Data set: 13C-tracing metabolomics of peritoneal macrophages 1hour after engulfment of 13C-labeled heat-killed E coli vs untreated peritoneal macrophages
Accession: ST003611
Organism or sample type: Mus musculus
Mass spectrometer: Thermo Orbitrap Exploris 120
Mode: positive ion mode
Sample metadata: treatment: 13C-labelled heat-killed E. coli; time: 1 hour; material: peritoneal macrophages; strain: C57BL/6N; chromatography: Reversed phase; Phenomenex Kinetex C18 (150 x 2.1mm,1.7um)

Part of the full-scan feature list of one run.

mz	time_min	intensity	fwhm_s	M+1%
183.138	2.17	7.7e4	4	-
806.570	2.17	8.4e5	17	52
71.163	2.17	3.2e5	2	-
372.347	2.17	2.3e5	2	-
771.577	2.17	1.3e5	17	-
71.714	2.17	1.2e5	1	-
668.495	2.17	1.1e5	1	-
71.274	2.17	1.1e5	1	-
750.012	2.17	9.7e4	4	-
760.550	2.17	8.4e4	3	-
800.617	2.17	7.6e4	19	-
760.540	2.17	7.4e4	3	-
251.201	2.17	7.0e4	2	-
113.071	2.18	1.3e6	2	-
124.087	2.18	1.3e6	1	-
99.056	2.18	1.2e6	1	-
191.143	2.18	5.5e5	2	-
87.092	2.18	5.2e5	3	-
140.082	2.18	4.1e5	2	-
66.271	2.18	3.4e5	2	-
101.035	2.18	2.9e5	2	-
97.076	2.18	2.6e5	3	-
112.087	2.18	2.6e5	3	-
122.071	2.18	2.5e5	2	-
115.050	2.18	2.0e5	3	-
74.060	2.18	1.7e5	1	-
66.822	2.18	1.4e5	1	-
66.383	2.18	1.1e5	1	-
95.061	2.18	1.1e5	2	-
822.636	2.18	9.2e4	9	-
115.087	2.18	9.1e4	2	-
838.632	2.18	9.1e4	23	-
758.569	2.18	8.7e4	4	-
457.314	2.18	6.9e4	1	-
496.385	2.18	6.6e4	4	-
239.149	2.18	4.2e5	4	-
235.133	2.18	2.4e5	2	-
500.380	2.18	1.6e5	2	-
580.442	2.18	1.5e5	2	-
624.468	2.18	1.2e5	1	-
452.358	2.18	1.2e5	4	-
364.306	2.18	1.1e5	2	-
532.411	2.18	8.7e4	11	-
284.331	2.19	1.6e6	2	19
202.078	2.19	1.2e6	108	-
183.080	2.19	5.8e5	1	19
337.235	2.19	3.7e5	3	21
536.166	2.19	3.5e5	19	-
332.279	2.19	3.0e5	2	-
378.212	2.19	1.8e5	1	-
775.605	2.19	1.7e5	16	-
239.128	2.19	1.6e5	1	-
536.416	2.19	1.2e5	2	-
460.233	2.19	1.2e5	1	-
820.622	2.19	1.2e5	15	-
257.115	2.19	1.1e5	1	-
538.162	2.19	1.0e5	20	-
379.282	2.19	8.6e4	1	-
293.211	2.19	6.6e4	6	-
195.123	2.19	3.0e5	2	-
288.253	2.19	2.0e5	1	-
191.179	2.19	2.0e5	2	-
412.327	2.19	1.6e5	2	-
492.390	2.19	1.6e5	2	-
456.353	2.19	1.6e5	2	-
448.363	2.19	1.2e5	2	-
837.620	2.19	1.2e5	21	-
341.251	2.19	1.2e5	5	-
180.081	2.19	1.2e5	1	-
785.086	2.19	1.2e5	22	-
529.313	2.19	8.6e4	4	-
267.232	2.19	8.2e4	8	-
729.002	2.19	7.9e4	3	-
241.216	2.19	7.5e4	2	-
758.607	2.19	6.4e4	2	-
376.306	2.20	1.6e6	2	22
425.287	2.20	1.3e6	2	22
381.261	2.20	9.1e5	2	20
297.242	2.20	4.2e5	19	18
285.206	2.20	3.5e5	2	17
337.105	2.20	3.3e5	1	-
341.269	2.20	1.7e5	2	-
727.999	2.20	1.5e5	3	86
179.093	2.20	1.3e5	4	-
404.337	2.20	1.1e5	2	-
726.525	2.20	9.0e4	2	-
329.230	2.20	8.8e4	2	-
373.256	2.20	8.5e4	1	-
330.264	2.20	8.4e4	1	-
237.185	2.20	7.8e4	2	-
307.188	2.20	1.5e6	2	15
302.233	2.20	8.4e5	2	15
283.263	2.20	2.2e5	12	-
151.097	2.20	2.0e5	3	-
368.301	2.20	1.2e5	1	-
249.182	2.20	1.1e5	1	-
393.321	2.20	7.8e4	5	-
83.061	2.20	1.5e6	1	-
153.114	2.20	3.2e5	2	-
726.023	2.20	2.8e5	2	-
531.408	2.20	2.6e5	11	-
253.216	2.20	1.5e5	3	-
304.300	2.21	2.2e5	2	-
361.233	2.21	2.0e5	2	-
267.196	2.21	9.2e4	15	-
88.509	2.21	9.0e4	11	-
178.991	2.21	6.9e4	10	-
281.248	2.21	1.2e6	2	19
300.290	2.21	9.6e5	2	20
209.154	2.21	5.9e5	1	16
322.272	2.21	2.8e5	2	-
317.269	2.21	2.7e5	2	-
412.215	2.21	1.9e5	1	-
227.124	2.21	1.9e5	1	-
263.237	2.21	1.7e5	2	-
416.373	2.21	1.3e5	2	-
372.293	2.21	1.0e5	4	-
213.221	2.21	9.4e4	2	-
283.227	2.21	6.4e4	5	-
193.122	2.22	7.2e5	1	10
553.390	2.22	5.2e5	10	37
149.060	2.22	4.7e5	2	-
201.185	2.22	2.2e5	2	-
339.250	2.22	2.1e5	1	-
321.240	2.22	1.9e5	11	-
231.232	2.22	1.9e5	2	-
95.049	2.22	1.1e5	1	-
206.611	2.22	1.1e5	1	-
208.097	2.22	9.7e4	1	-
524.275	2.22	8.2e4	1	-
650.440	2.22	7.3e4	6	-
389.727	2.22	6.5e4	4	-
149.023	2.22	1.8e5	1	-
199.169	2.22	1.4e5	5	-
371.196	2.22	7.9e4	1	-
291.193	2.22	7.5e4	8	-
760.622	2.22	6.9e4	2	-
279.159	2.23	1.9e5	2	-
182.009	2.23	1.2e5	2	-
556.289	2.23	9.3e4	1	-
424.363	2.23	9.2e4	3	-
244.227	2.23	9.1e4	1	-
309.326	2.23	3.0e5	2	19
358.368	2.23	1.6e5	2	-
631.393	2.23	1.1e5	1	-
705.986	2.24	2.3e5	2	63
205.159	2.24	1.2e5	2	-
186.185	2.24	8.6e4	3	-
703.508	2.24	4.1e5	3	74
99.014	2.24	1.0e5	2	-
609.380	2.24	9.3e4	1	78
539.523	2.25	3.5e5	11	18
796.077	2.25	1.4e5	24	-
301.274	2.25	1.1e5	3	-
316.248	2.25	7.1e4	2	-
804.553	2.25	6.6e4	7	-
672.422	2.25	6.5e4	6	-
251.128	2.25	1.3e6	2	15
124.087	2.25	9.9e5	3	-
110.071	2.25	8.7e5	1	-
101.071	2.25	4.7e5	1	-
233.117	2.25	2.2e5	2	-
164.083	2.25	1.5e5	1	-
565.353	2.25	1.1e5	1	-
802.537	2.25	9.6e4	11	-
235.133	2.25	8.7e4	1	-
267.195	2.25	6.7e4	1	-
128.118	2.25	7.8e5	3	-
126.103	2.25	7.5e5	4	-
87.092	2.25	5.6e5	3	-
111.092	2.25	4.4e5	4	-
153.114	2.25	4.3e5	2	-
112.087	2.25	4.0e5	3	-
97.076	2.25	3.8e5	4	-
140.082	2.25	3.7e5	4	-
122.071	2.25	2.8e5	3	-
74.060	2.25	1.5e5	5	-
198.185	2.25	1.3e5	2	-
114.066	2.25	1.3e5	63	-
554.288	2.25	1.2e5	2	-
792.589	2.25	1.1e5	6	-
115.087	2.25	1.1e5	2	-
321.204	2.25	1.1e5	3	-
149.082	2.25	1.1e5	11	-
543.340	2.25	1.1e5	1	60
129.066	2.25	1.0e5	5	-
95.061	2.25	9.9e4	2	-
192.124	2.25	9.6e4	5	-
754.573	2.25	9.6e4	11	51
109.076	2.25	9.4e4	3	-
140.118	2.25	8.9e4	2	-
834.601	2.26	3.1e5	14	-
427.267	2.26	2.0e5	12	-
170.096	2.26	1.8e5	97	-
562.508	2.26	1.6e5	5	-
797.588	2.26	1.4e5	6	-
327.289	2.26	1.0e5	1	-
798.625	2.26	9.4e4	6	-
183.988	2.26	7.8e4	5	-
100.510	2.26	6.9e4	18	-
